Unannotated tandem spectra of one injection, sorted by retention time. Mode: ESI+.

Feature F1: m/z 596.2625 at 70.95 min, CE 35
MZ: [290.330, 489.277, 520.250, 521.354, 546.339, 564.341, 578.435]
I: [0.01, 0.09, 0.01, 0.02, 0.02, 1.00, 0.02]

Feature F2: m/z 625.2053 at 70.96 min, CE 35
MZ: [299.181, 351.195, 403.279, 404.275, 421.198, 469.286, 487.122, 489.261, 606.494, 607.386]
I: [0.23, 0.29, 1.00, 0.23, 0.04, 0.07, 0.41, 0.06, 0.05, 0.13]

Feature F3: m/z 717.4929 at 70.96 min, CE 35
MZ: [284.266, 298.241, 325.336, 326.387, 343.306, 358.403, 375.345, 570.477, 588.021, 699.471]
I: [0.03, 0.04, 0.03, 0.08, 0.24, 0.08, 1.00, 0.02, 0.03, 0.04]

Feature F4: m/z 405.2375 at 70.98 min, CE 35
MZ: [193.165, 225.095, 276.129, 342.357, 359.258, 360.349, 369.302, 370.365, 387.271, 388.263]
I: [0.06, 0.23, 0.10, 0.06, 0.11, 0.06, 0.40, 0.23, 1.00, 0.70]

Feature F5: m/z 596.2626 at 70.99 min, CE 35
MZ: [461.302, 467.287, 489.248, 520.375, 521.329, 546.242, 552.249, 564.358, 578.303]
I: [0.01, 0.02, 0.09, 0.01, 0.02, 0.02, 0.01, 1.00, 0.03]

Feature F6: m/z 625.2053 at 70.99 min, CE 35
MZ: [299.119, 309.242, 351.211, 403.296, 404.366, 487.140, 489.320, 589.377, 606.639, 607.336]
I: [0.25, 0.05, 0.24, 1.00, 0.21, 0.44, 0.06, 0.05, 0.05, 0.14]

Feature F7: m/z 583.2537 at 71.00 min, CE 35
MZ: [304.265, 402.263, 403.272, 510.430, 521.374, 539.488, 555.426, 565.396, 566.426, 568.377]
I: [0.17, 1.00, 0.16, 0.09, 0.08, 0.11, 0.17, 0.31, 0.08, 0.12]

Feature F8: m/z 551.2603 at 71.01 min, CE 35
MZ: [179.069, 318.184, 403.320, 404.335, 421.144, 422.178, 475.277, 476.286, 532.374, 533.333]
I: [0.02, 0.01, 1.00, 0.51, 0.13, 0.04, 0.09, 0.06, 0.04, 0.02]

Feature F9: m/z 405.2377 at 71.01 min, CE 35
MZ: [225.083, 259.200, 276.211, 342.333, 359.253, 369.299, 370.366, 386.693, 387.300, 388.287]
I: [0.29, 0.11, 0.10, 0.08, 0.17, 0.48, 0.26, 0.10, 1.00, 0.82]

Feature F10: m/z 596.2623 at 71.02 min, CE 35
MZ: [449.240, 461.229, 467.304, 489.270, 520.522, 521.301, 546.479, 564.321, 577.593, 578.376]
I: [0.01, 0.01, 0.02, 0.09, 0.01, 0.02, 0.01, 1.00, 0.02, 0.03]

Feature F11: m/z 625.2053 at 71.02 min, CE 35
MZ: [299.200, 309.210, 311.164, 351.147, 403.291, 404.363, 469.254, 487.242, 489.279, 607.130]
I: [0.24, 0.07, 0.04, 0.29, 1.00, 0.19, 0.06, 0.50, 0.06, 0.18]

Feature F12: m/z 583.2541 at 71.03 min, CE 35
MZ: [304.295, 366.282, 402.223, 403.300, 521.401, 539.482, 555.408, 565.426, 567.402, 568.377]
I: [0.16, 0.09, 1.00, 0.16, 0.09, 0.13, 0.17, 0.31, 0.11, 0.12]

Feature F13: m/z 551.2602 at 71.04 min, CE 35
MZ: [179.042, 308.197, 403.297, 404.300, 421.158, 422.189, 475.300, 476.389, 532.371, 533.315]
I: [0.02, 0.02, 1.00, 0.35, 0.12, 0.03, 0.11, 0.04, 0.05, 0.02]

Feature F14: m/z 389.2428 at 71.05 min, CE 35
MZ: [114.101, 129.934, 142.023, 147.048, 158.994, 184.013, 260.179, 343.270, 370.754, 372.141]
I: [0.04, 0.26, 0.14, 0.01, 1.00, 0.27, 0.04, 0.01, 0.02, 0.21]

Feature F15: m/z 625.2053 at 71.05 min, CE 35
MZ: [299.163, 309.205, 351.144, 403.288, 404.311, 469.295, 487.263, 489.326, 606.488, 607.316]
I: [0.28, 0.04, 0.33, 1.00, 0.29, 0.08, 0.52, 0.08, 0.04, 0.18]

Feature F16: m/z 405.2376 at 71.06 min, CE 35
MZ: [225.088, 258.306, 259.280, 276.286, 342.360, 359.339, 369.306, 370.308, 387.294, 388.264]
I: [0.25, 0.07, 0.08, 0.08, 0.06, 0.12, 0.36, 0.23, 1.00, 0.63]

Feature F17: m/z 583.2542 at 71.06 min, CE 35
MZ: [280.191, 304.263, 402.271, 403.354, 510.356, 539.360, 555.386, 565.412, 566.458, 568.407]
I: [0.08, 0.19, 1.00, 0.15, 0.09, 0.13, 0.17, 0.29, 0.12, 0.10]

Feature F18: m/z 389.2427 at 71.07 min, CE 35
MZ: [114.014, 130.009, 141.954, 147.042, 158.966, 184.016, 260.309, 372.114]
I: [0.05, 0.23, 0.19, 0.01, 1.00, 0.32, 0.03, 0.20]

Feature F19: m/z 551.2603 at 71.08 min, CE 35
MZ: [179.002, 372.350, 403.264, 404.336, 421.194, 422.293, 475.334, 476.280, 532.433, 533.384]
I: [0.02, 0.02, 1.00, 0.43, 0.11, 0.03, 0.09, 0.05, 0.05, 0.03]

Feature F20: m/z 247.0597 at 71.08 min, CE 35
MZ: [217.155, 232.033]
I: [0.02, 1.00]

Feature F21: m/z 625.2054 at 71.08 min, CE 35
MZ: [299.201, 309.219, 351.263, 403.290, 404.254, 469.203, 487.217, 489.139, 606.507, 607.332]
I: [0.26, 0.07, 0.37, 1.00, 0.20, 0.07, 0.47, 0.07, 0.08, 0.28]

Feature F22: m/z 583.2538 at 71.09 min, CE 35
MZ: [304.214, 402.253, 403.286, 510.332, 539.294, 555.434, 565.353, 566.449, 567.399, 568.389]
I: [0.19, 1.00, 0.15, 0.09, 0.13, 0.17, 0.29, 0.10, 0.10, 0.14]

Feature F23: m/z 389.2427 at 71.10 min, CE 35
MZ: [114.057, 129.977, 141.935, 158.990, 184.015, 260.093, 372.340]
I: [0.04, 0.27, 0.15, 1.00, 0.30, 0.01, 0.12]

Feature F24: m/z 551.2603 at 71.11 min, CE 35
MZ: [179.097, 372.367, 403.330, 404.285, 421.116, 422.189, 475.314, 476.397, 532.350, 533.365]
I: [0.02, 0.02, 1.00, 0.54, 0.11, 0.04, 0.11, 0.07, 0.06, 0.04]

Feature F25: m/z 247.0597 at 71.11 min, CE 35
MZ: [217.088, 232.013]
I: [0.03, 1.00]

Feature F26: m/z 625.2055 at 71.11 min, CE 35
MZ: [299.140, 309.231, 351.250, 403.314, 404.232, 469.193, 487.164, 489.231, 606.357, 607.322]
I: [0.31, 0.12, 0.42, 1.00, 0.27, 0.08, 0.64, 0.09, 0.08, 0.39]

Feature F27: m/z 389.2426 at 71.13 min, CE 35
MZ: [114.019, 129.969, 141.932, 159.063, 184.099, 372.312]
I: [0.03, 0.25, 0.15, 1.00, 0.27, 0.14]

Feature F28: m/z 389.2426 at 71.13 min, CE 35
MZ: [113.992, 129.944, 131.057, 141.966, 158.993, 160.069, 184.015, 185.100, 372.246, 373.242]
I: [0.04, 0.24, 0.04, 0.14, 1.00, 0.20, 0.25, 0.06, 0.10, 0.08]

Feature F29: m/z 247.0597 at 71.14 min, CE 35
MZ: [217.097, 232.001]
I: [0.03, 1.00]

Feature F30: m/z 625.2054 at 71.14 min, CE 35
MZ: [299.179, 351.219, 403.299, 404.354, 469.230, 487.268, 489.417, 606.450, 607.374, 608.926]
I: [0.39, 0.38, 1.00, 0.28, 0.12, 0.76, 0.09, 0.16, 0.46, 0.07]

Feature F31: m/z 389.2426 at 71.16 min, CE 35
MZ: [114.032, 130.012, 142.034, 158.999, 184.075, 372.293]
I: [0.03, 0.25, 0.17, 1.00, 0.30, 0.14]

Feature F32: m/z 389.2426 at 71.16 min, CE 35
MZ: [113.958, 130.077, 131.093, 142.026, 158.996, 160.005, 184.050, 185.126, 372.206, 373.284]
I: [0.04, 0.23, 0.03, 0.17, 1.00, 0.18, 0.27, 0.06, 0.10, 0.08]

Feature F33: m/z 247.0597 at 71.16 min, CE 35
MZ: [216.976, 232.008]
I: [0.03, 1.00]

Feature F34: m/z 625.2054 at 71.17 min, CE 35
MZ: [299.191, 351.248, 382.359, 403.262, 404.315, 487.298, 589.092, 593.200, 606.555, 607.321]
I: [0.43, 0.30, 0.09, 1.00, 0.20, 0.86, 0.09, 0.08, 0.23, 0.52]

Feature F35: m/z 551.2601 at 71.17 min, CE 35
MZ: [308.220, 372.350, 403.297, 404.323, 421.220, 422.236, 475.266, 476.349, 532.397, 533.317]
I: [0.02, 0.02, 1.00, 0.39, 0.09, 0.03, 0.10, 0.05, 0.05, 0.02]

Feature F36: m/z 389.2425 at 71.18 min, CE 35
MZ: [113.980, 130.057, 142.035, 147.143, 158.994, 184.061, 372.181]
I: [0.05, 0.23, 0.16, 0.02, 1.00, 0.30, 0.14]

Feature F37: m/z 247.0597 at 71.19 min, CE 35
MZ: [217.146, 231.993]
I: [0.03, 1.00]

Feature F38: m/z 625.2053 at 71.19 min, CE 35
MZ: [299.223, 351.212, 403.370, 404.367, 459.061, 469.407, 487.247, 589.435, 606.135, 607.322]
I: [0.33, 0.41, 1.00, 0.20, 0.09, 0.10, 0.58, 0.10, 0.10, 0.76]

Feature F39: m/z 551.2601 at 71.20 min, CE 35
MZ: [179.146, 372.356, 403.307, 404.300, 421.129, 422.240, 475.293, 476.297, 532.372, 533.438]
I: [0.03, 0.02, 1.00, 0.54, 0.12, 0.05, 0.09, 0.06, 0.05, 0.03]

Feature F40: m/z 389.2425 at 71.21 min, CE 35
MZ: [114.044, 130.063, 142.064, 147.046, 158.991, 184.030, 372.122]
I: [0.04, 0.25, 0.14, 0.01, 1.00, 0.26, 0.17]

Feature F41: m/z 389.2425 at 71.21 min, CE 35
MZ: [113.971, 130.059, 131.063, 141.979, 159.010, 160.030, 183.999, 185.039, 372.105, 373.211]
I: [0.03, 0.24, 0.03, 0.15, 1.00, 0.16, 0.26, 0.07, 0.10, 0.07]

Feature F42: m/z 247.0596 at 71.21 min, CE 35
MZ: [217.084, 232.040]
I: [0.03, 1.00]

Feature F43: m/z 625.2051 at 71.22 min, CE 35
MZ: [299.137, 309.091, 351.165, 403.284, 404.366, 443.370, 487.254, 589.427, 606.324, 607.304]
I: [0.25, 0.11, 0.29, 0.76, 0.19, 0.16, 0.45, 0.10, 0.16, 1.00]

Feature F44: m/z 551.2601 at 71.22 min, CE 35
MZ: [179.070, 372.378, 403.311, 404.292, 421.135, 422.213, 475.251, 476.316, 532.333, 533.402]
I: [0.02, 0.01, 1.00, 0.51, 0.11, 0.04, 0.09, 0.07, 0.05, 0.03]

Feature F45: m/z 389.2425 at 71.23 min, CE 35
MZ: [114.042, 129.996, 142.030, 158.973, 184.020, 372.351]
I: [0.04, 0.26, 0.15, 1.00, 0.28, 0.12]

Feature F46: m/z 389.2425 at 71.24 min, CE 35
MZ: [114.032, 130.025, 131.070, 142.040, 159.007, 160.039, 183.993, 185.104, 372.133, 373.257]
I: [0.04, 0.24, 0.03, 0.16, 1.00, 0.15, 0.28, 0.06, 0.12, 0.08]

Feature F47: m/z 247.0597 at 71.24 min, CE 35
MZ: [217.081, 231.997]
I: [0.03, 1.00]

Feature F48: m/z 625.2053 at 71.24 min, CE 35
MZ: [299.131, 351.240, 398.401, 403.338, 404.373, 443.076, 487.207, 603.383, 606.651, 607.380]
I: [0.18, 0.36, 0.15, 1.00, 0.12, 0.13, 0.68, 0.12, 0.65, 0.92]

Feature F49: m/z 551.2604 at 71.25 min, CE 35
MZ: [178.982, 308.158, 403.303, 404.302, 421.140, 422.194, 475.303, 476.416, 532.390, 533.380]
I: [0.02, 0.02, 1.00, 0.52, 0.11, 0.03, 0.09, 0.06, 0.04, 0.03]

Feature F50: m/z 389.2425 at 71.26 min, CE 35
MZ: [112.990, 113.994, 129.983, 141.959, 147.003, 159.006, 183.964, 372.365]
I: [0.01, 0.05, 0.26, 0.19, 0.01, 1.00, 0.33, 0.12]

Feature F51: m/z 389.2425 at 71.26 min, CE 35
MZ: [114.004, 129.992, 131.056, 141.954, 159.050, 160.005, 184.015, 185.112, 372.201, 373.255]
I: [0.04, 0.25, 0.04, 0.15, 1.00, 0.19, 0.25, 0.06, 0.11, 0.07]

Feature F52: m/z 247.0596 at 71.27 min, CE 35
MZ: [217.083, 231.997]
I: [0.03, 1.00]

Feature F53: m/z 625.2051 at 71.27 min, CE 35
MZ: [299.248, 351.242, 403.271, 443.298, 487.153, 505.226, 562.011, 595.265, 606.816, 607.486]
I: [0.25, 0.23, 1.00, 0.14, 0.63, 0.20, 0.22, 0.18, 0.69, 0.91]

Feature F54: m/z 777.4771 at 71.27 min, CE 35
MZ: [371.437, 551.438, 614.540, 715.509, 732.483, 733.454, 755.515, 759.626, 760.585, 762.254]
I: [0.16, 0.15, 0.19, 0.26, 0.17, 0.38, 0.18, 0.95, 1.00, 0.21]

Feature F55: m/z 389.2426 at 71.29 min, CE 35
MZ: [113.979, 129.995, 142.034, 146.942, 158.986, 184.023, 372.206]
I: [0.03, 0.23, 0.16, 0.01, 1.00, 0.31, 0.12]

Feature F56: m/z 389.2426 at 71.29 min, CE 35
MZ: [129.980, 131.014, 141.934, 143.035, 159.008, 160.068, 184.039, 185.120, 372.170, 373.164]
I: [0.23, 0.05, 0.14, 0.04, 1.00, 0.24, 0.27, 0.10, 0.09, 0.11]

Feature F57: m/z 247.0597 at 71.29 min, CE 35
MZ: [216.978, 232.010]
I: [0.03, 1.00]

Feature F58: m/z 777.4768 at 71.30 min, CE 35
MZ: [296.084, 526.428, 601.770, 649.684, 661.067, 715.835, 733.438, 741.405, 759.673, 760.635]
I: [0.23, 0.14, 0.14, 0.21, 0.16, 0.20, 0.52, 0.43, 1.00, 0.95]

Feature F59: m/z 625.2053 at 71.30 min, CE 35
MZ: [351.255, 383.791, 403.322, 404.120, 486.590, 487.374, 505.224, 567.233, 606.600, 607.446]
I: [0.18, 0.12, 0.75, 0.12, 0.24, 0.30, 0.13, 0.12, 0.73, 1.00]

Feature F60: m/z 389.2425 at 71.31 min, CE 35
MZ: [113.950, 130.007, 142.016, 159.002, 184.024, 372.056]
I: [0.04, 0.27, 0.15, 1.00, 0.30, 0.17]

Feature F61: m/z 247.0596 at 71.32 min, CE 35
MZ: [217.054, 232.014]
I: [0.03, 1.00]

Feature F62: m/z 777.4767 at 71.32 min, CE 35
MZ: [450.362, 475.653, 485.268, 631.887, 740.769, 741.723, 754.531, 758.546, 759.529, 760.590]
I: [0.21, 0.38, 0.23, 0.23, 0.21, 0.27, 0.25, 0.28, 0.99, 1.00]

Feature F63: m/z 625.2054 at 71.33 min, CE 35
MZ: [351.152, 363.363, 382.142, 389.073, 398.180, 443.120, 487.344, 504.792, 606.699, 607.338]
I: [0.23, 0.31, 0.29, 0.20, 0.24, 0.34, 0.28, 0.31, 0.49, 1.00]

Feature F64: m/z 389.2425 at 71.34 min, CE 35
MZ: [114.025, 130.045, 142.069, 147.045, 158.990, 183.995, 372.179]
I: [0.04, 0.25, 0.16, 0.01, 1.00, 0.30, 0.16]

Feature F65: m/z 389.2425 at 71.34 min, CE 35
MZ: [114.004, 129.969, 131.060, 142.033, 158.964, 160.089, 183.995, 185.014, 372.357, 373.232]
I: [0.04, 0.26, 0.05, 0.16, 1.00, 0.25, 0.25, 0.09, 0.09, 0.10]

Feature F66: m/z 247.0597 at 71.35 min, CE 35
MZ: [217.109, 232.014]
I: [0.03, 1.00]

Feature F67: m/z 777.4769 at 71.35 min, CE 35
MZ: [550.219, 646.704, 672.493, 679.585, 697.595, 698.797, 715.415, 733.649, 759.556, 760.517]
I: [0.17, 0.43, 0.20, 0.21, 0.20, 0.25, 0.17, 0.52, 0.29, 1.00]

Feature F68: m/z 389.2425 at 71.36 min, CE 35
MZ: [114.053, 130.065, 142.045, 159.044, 184.089, 371.720, 372.368]
I: [0.04, 0.25, 0.18, 1.00, 0.29, 0.05, 0.10]

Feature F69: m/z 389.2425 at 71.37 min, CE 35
MZ: [114.022, 129.953, 131.039, 141.990, 158.990, 159.978, 184.047, 185.069, 372.272, 373.198]
I: [0.04, 0.26, 0.06, 0.15, 1.00, 0.22, 0.26, 0.09, 0.08, 0.11]

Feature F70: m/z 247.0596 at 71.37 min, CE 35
MZ: [217.049, 232.011]
I: [0.02, 1.00]

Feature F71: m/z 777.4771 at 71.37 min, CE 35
MZ: [542.535, 601.947, 645.997, 647.841, 682.973, 733.539, 745.648, 755.808, 759.522, 760.524]
I: [0.12, 0.16, 0.12, 0.16, 0.15, 0.14, 0.18, 0.12, 1.00, 0.58]

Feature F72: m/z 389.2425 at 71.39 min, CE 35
MZ: [113.995, 130.003, 142.034, 158.989, 184.075, 371.704, 372.340]
I: [0.05, 0.25, 0.16, 1.00, 0.33, 0.05, 0.11]

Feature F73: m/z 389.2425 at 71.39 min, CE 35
MZ: [129.971, 131.099, 141.961, 143.006, 159.004, 160.072, 184.066, 185.123, 372.318, 373.218]
I: [0.23, 0.05, 0.18, 0.04, 1.00, 0.26, 0.28, 0.08, 0.08, 0.11]

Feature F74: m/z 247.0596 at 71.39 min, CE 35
MZ: [216.972, 231.976]
I: [0.03, 1.00]

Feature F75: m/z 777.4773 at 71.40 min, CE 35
MZ: [587.614, 602.401, 613.647, 661.533, 694.693, 696.578, 733.765, 758.624, 759.540, 761.891]
I: [0.44, 0.30, 0.32, 0.36, 0.31, 0.60, 0.36, 0.80, 1.00, 0.34]

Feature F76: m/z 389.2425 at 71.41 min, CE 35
MZ: [130.023, 142.038, 147.085, 158.989, 184.011, 372.094]
I: [0.24, 0.13, 0.01, 1.00, 0.30, 0.17]

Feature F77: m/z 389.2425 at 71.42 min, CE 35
MZ: [114.035, 129.946, 131.056, 141.971, 159.001, 159.990, 184.025, 185.082, 372.304, 373.316]
I: [0.04, 0.26, 0.02, 0.16, 1.00, 0.14, 0.27, 0.05, 0.10, 0.05]

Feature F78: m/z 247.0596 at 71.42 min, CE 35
MZ: [217.026, 232.027]
I: [0.03, 1.00]

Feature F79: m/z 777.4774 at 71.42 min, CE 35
MZ: [304.190, 536.165, 569.420, 656.231, 683.857, 687.064, 702.397, 733.541, 759.612, 760.640]
I: [0.36, 0.32, 0.28, 0.35, 0.50, 0.39, 0.29, 0.48, 0.67, 1.00]

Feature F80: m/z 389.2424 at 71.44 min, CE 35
MZ: [113.921, 130.003, 141.940, 159.029, 184.073, 260.190, 372.252]
I: [0.03, 0.26, 0.15, 1.00, 0.26, 0.01, 0.10]

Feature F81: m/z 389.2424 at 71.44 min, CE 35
MZ: [114.060, 129.954, 131.078, 141.926, 159.020, 160.028, 184.005, 185.076, 372.262, 373.227]
I: [0.03, 0.27, 0.03, 0.16, 1.00, 0.17, 0.26, 0.05, 0.09, 0.08]

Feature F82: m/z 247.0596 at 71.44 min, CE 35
MZ: [217.096, 231.999]
I: [0.03, 1.00]

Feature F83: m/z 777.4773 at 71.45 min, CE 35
MZ: [259.112, 535.313, 628.723, 645.401, 702.548, 733.529, 741.366, 744.757, 758.934, 759.655]
I: [0.11, 0.15, 0.18, 0.15, 0.16, 0.13, 0.42, 0.17, 0.16, 1.00]

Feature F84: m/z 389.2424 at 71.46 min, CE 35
MZ: [113.999, 130.067, 142.053, 158.977, 184.004, 372.181]
I: [0.03, 0.26, 0.15, 1.00, 0.26, 0.14]

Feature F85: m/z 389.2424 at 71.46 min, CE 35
MZ: [129.953, 130.965, 141.990, 143.063, 158.989, 160.075, 184.007, 185.096, 372.067, 373.273]
I: [0.26, 0.07, 0.17, 0.05, 1.00, 0.31, 0.29, 0.13, 0.07, 0.14]

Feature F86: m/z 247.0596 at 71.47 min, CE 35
MZ: [217.115, 232.031]
I: [0.03, 1.00]

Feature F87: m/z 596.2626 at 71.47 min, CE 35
MZ: [236.184, 257.111, 322.253, 348.268, 458.382, 489.340, 500.350, 521.259, 546.428, 564.362]
I: [0.01, 0.02, 0.02, 0.02, 0.01, 0.03, 0.02, 0.08, 0.01, 1.00]

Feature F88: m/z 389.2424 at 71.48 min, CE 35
MZ: [114.042, 130.037, 142.045, 147.000, 159.005, 184.074, 260.311, 372.352]
I: [0.04, 0.24, 0.17, 0.01, 1.00, 0.31, 0.01, 0.14]

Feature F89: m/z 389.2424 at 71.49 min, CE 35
MZ: [114.070, 130.009, 141.961, 158.990, 160.017, 184.060, 185.114, 260.222, 372.211, 373.238]
I: [0.03, 0.24, 0.13, 1.00, 0.07, 0.27, 0.03, 0.02, 0.12, 0.04]

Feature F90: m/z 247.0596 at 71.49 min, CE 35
MZ: [217.075, 231.999]
I: [0.03, 1.00]

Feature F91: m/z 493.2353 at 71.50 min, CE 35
MZ: [171.140, 217.126, 243.245, 251.125, 275.250, 346.283, 354.326, 364.130, 475.305, 476.230]
I: [0.03, 0.28, 0.11, 0.12, 0.09, 0.02, 0.03, 1.00, 0.09, 0.05]

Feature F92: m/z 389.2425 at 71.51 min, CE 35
MZ: [113.884, 129.964, 141.953, 159.054, 184.110, 260.297, 372.158]
I: [0.04, 0.25, 0.16, 1.00, 0.31, 0.03, 0.20]

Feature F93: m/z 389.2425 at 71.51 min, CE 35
MZ: [114.021, 129.976, 131.035, 141.960, 158.977, 160.069, 183.990, 185.087, 372.172, 373.243]
I: [0.03, 0.25, 0.03, 0.15, 1.00, 0.16, 0.24, 0.07, 0.13, 0.08]

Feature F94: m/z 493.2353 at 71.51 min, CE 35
MZ: [171.125, 188.091, 217.139, 243.149, 251.083, 275.237, 346.308, 364.230, 475.332, 476.232]
I: [0.02, 0.02, 0.27, 0.13, 0.10, 0.08, 0.05, 1.00, 0.09, 0.07]

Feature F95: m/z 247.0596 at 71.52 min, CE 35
MZ: [217.109, 231.994]
I: [0.04, 1.00]

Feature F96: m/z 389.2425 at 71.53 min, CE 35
MZ: [113.968, 129.967, 141.996, 159.004, 160.023, 183.993, 185.125, 260.199, 372.236, 373.222]
I: [0.03, 0.24, 0.15, 1.00, 0.05, 0.27, 0.02, 0.05, 0.18, 0.03]

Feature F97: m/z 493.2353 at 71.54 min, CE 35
MZ: [188.112, 217.078, 243.104, 251.078, 275.161, 346.344, 364.114, 430.073, 475.289, 476.267]
I: [0.03, 0.25, 0.13, 0.12, 0.08, 0.04, 1.00, 0.03, 0.11, 0.04]

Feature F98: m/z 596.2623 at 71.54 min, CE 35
MZ: [257.167, 322.297, 348.194, 458.398, 489.258, 520.808, 521.445, 546.356, 564.380, 578.138]
I: [0.02, 0.02, 0.03, 0.01, 0.03, 0.02, 0.06, 0.01, 1.00, 0.02]

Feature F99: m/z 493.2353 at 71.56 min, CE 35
MZ: [171.026, 217.110, 243.203, 251.044, 275.255, 346.341, 364.114, 372.280, 475.309, 476.379]
I: [0.02, 0.25, 0.13, 0.12, 0.10, 0.03, 1.00, 0.03, 0.09, 0.05]

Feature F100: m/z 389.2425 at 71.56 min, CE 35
MZ: [129.977, 141.959, 158.978, 160.104, 184.029, 185.112, 260.198, 371.725, 372.327, 373.227]
I: [0.24, 0.15, 1.00, 0.12, 0.25, 0.04, 0.06, 0.04, 0.14, 0.06]

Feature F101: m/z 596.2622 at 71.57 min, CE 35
MZ: [245.096, 257.113, 322.241, 348.298, 489.306, 500.428, 521.378, 546.363, 564.378, 578.352]
I: [0.02, 0.02, 0.02, 0.03, 0.03, 0.01, 0.06, 0.02, 1.00, 0.02]

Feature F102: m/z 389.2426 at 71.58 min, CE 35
MZ: [114.009, 130.047, 142.039, 158.974, 183.990, 260.224, 372.201]
I: [0.03, 0.24, 0.15, 1.00, 0.27, 0.07, 0.14]

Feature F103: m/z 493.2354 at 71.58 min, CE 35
MZ: [170.984, 217.160, 243.201, 251.141, 275.251, 354.326, 364.150, 372.425, 475.328, 476.310]
I: [0.03, 0.27, 0.13, 0.12, 0.10, 0.02, 1.00, 0.03, 0.10, 0.05]

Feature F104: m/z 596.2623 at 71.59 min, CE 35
MZ: [245.082, 254.207, 257.098, 322.278, 348.273, 489.363, 500.318, 521.442, 546.344, 564.374]
I: [0.01, 0.01, 0.01, 0.02, 0.02, 0.04, 0.01, 0.07, 0.01, 1.00]

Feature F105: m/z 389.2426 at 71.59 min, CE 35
MZ: [114.047, 129.972, 142.043, 159.022, 160.004, 184.010, 185.102, 260.188, 372.184, 373.211]
I: [0.04, 0.24, 0.15, 1.00, 0.07, 0.27, 0.03, 0.09, 0.21, 0.04]

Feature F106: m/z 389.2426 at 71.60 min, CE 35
MZ: [113.926, 130.014, 142.024, 158.977, 184.077, 260.280, 372.358]
I: [0.04, 0.24, 0.16, 1.00, 0.28, 0.05, 0.16]

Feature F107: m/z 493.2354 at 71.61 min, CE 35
MZ: [171.082, 187.954, 217.078, 243.249, 251.098, 275.177, 346.372, 364.152, 475.273, 476.263]
I: [0.03, 0.03, 0.27, 0.12, 0.11, 0.10, 0.03, 1.00, 0.10, 0.04]

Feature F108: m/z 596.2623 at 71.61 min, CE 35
MZ: [245.087, 257.115, 275.218, 322.192, 348.180, 458.361, 489.367, 500.376, 521.342, 564.384]
I: [0.01, 0.01, 0.01, 0.01, 0.03, 0.01, 0.04, 0.02, 0.06, 1.00]

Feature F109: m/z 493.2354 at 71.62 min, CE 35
MZ: [171.097, 217.089, 243.153, 244.188, 251.180, 275.191, 364.150, 365.197, 475.455, 476.296]
I: [0.03, 0.30, 0.10, 0.03, 0.12, 0.07, 1.00, 0.20, 0.11, 0.06]

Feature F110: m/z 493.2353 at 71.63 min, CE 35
MZ: [188.113, 217.189, 243.228, 251.102, 275.232, 346.369, 364.152, 430.160, 475.320, 476.270]
I: [0.03, 0.31, 0.13, 0.15, 0.11, 0.03, 1.00, 0.03, 0.11, 0.06]

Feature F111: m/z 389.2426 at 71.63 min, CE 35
MZ: [114.001, 130.003, 142.035, 146.988, 159.066, 184.007, 260.097, 372.257]
I: [0.04, 0.26, 0.17, 0.01, 1.00, 0.32, 0.10, 0.18]

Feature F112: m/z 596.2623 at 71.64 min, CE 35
MZ: [245.057, 257.177, 275.179, 322.283, 348.358, 489.312, 520.355, 521.376, 546.419, 564.371]
I: [0.01, 0.01, 0.01, 0.01, 0.01, 0.04, 0.01, 0.06, 0.01, 1.00]

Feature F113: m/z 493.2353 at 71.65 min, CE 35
MZ: [171.115, 217.076, 243.220, 251.147, 275.265, 346.242, 364.167, 372.338, 475.297, 476.262]
I: [0.03, 0.27, 0.12, 0.12, 0.08, 0.03, 1.00, 0.04, 0.11, 0.06]

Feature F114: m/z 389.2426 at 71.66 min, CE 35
MZ: [113.947, 130.047, 142.050, 147.071, 159.012, 184.002, 260.301, 372.180]
I: [0.04, 0.25, 0.16, 0.01, 1.00, 0.32, 0.12, 0.24]

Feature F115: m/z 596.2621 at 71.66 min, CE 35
MZ: [245.117, 257.168, 275.158, 322.339, 489.299, 500.435, 520.591, 521.359, 564.365, 578.395]
I: [0.01, 0.01, 0.01, 0.01, 0.04, 0.01, 0.01, 0.05, 1.00, 0.01]

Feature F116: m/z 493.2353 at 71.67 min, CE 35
MZ: [217.059, 243.112, 251.114, 275.172, 346.335, 364.146, 365.151, 372.404, 475.269, 476.305]
I: [0.32, 0.11, 0.13, 0.06, 0.03, 1.00, 0.23, 0.02, 0.10, 0.08]

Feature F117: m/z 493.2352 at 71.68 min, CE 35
MZ: [188.167, 217.149, 243.173, 251.044, 275.228, 364.134, 372.331, 430.137, 475.352, 476.415]
I: [0.02, 0.26, 0.12, 0.11, 0.06, 1.00, 0.02, 0.02, 0.11, 0.03]

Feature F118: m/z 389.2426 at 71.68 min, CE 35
MZ: [113.977, 130.008, 141.987, 146.993, 159.007, 183.998, 260.262, 371.677, 372.357]
I: [0.04, 0.26, 0.16, 0.01, 1.00, 0.31, 0.13, 0.08, 0.19]

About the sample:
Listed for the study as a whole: Petroselinum crispum, blank sample
Instrument: LTQ-FT (Thermo Fisher Scientific)
Sample: organism: Petroselinum crispum; cultivar: Paramount; treatment: cultivation shelf grown; tissue: root
Study: LC-MS analysis of parsley
Repository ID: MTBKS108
